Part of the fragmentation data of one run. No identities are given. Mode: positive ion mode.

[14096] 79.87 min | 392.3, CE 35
**Tall** 149.0	149.9	166.9	168.1	187.3	278.6	279.8	281.0	338.1	343.2

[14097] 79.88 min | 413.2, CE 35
**Medium** 218.9	241.0	312.0	319.1	327.5	339.2	367.2	377.5
**Tall** 321.3	395.3

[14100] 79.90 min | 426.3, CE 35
**Tall** 161.1	193.3	238.4	309.2	315.2	363.6	399.3	406.3	408.3	409.3

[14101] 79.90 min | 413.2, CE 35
**Medium** 134.7	227.8	290.8	300.9	319.6	338.8	353.3	394.6
**Tall** 262.7	395.3

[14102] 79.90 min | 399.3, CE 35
**Medium** 281.8	283.2	285.4	297.2	313.1	338.3	353.3	382.3
**Tall** 311.4	381.3

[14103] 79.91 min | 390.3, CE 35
**Short** 307.4	323.2	347.0
**Medium** 349.2	355.2	359.2	372.0	373.0
**Tall** 341.3

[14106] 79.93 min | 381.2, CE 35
**Short** 337.4
**Medium** 255.4	274.9	293.0	335.1	343.1	345.4	362.4	364.5
**Tall** 363.3

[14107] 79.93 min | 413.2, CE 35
**Medium** 303.5	371.9	393.3
**Tall** 243.1	251.3	298.4	301.2	319.4	353.2	395.5

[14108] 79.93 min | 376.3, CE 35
**Medium** 137.0	160.9	168.9	177.1	332.2	369.4
**Tall** 288.7	342.9	360.5	361.3

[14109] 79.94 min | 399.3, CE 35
**Medium** 211.1	255.0	261.6	285.4	297.3	311.2	327.2	371.4	382.3
**Tall** 381.4

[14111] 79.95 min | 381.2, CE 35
**Short** 194.1	254.9	319.4	345.6
**Medium** 171.1	231.0	263.1	330.2
**Tall** 281.2	363.2

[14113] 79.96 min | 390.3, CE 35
**Short** 184.3	361.6
**Medium** 172.9	355.3	359.3
**Tall** 341.3

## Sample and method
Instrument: LTQ-FT (Thermo Fisher Scientific)
This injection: blank or medium control
Dataset: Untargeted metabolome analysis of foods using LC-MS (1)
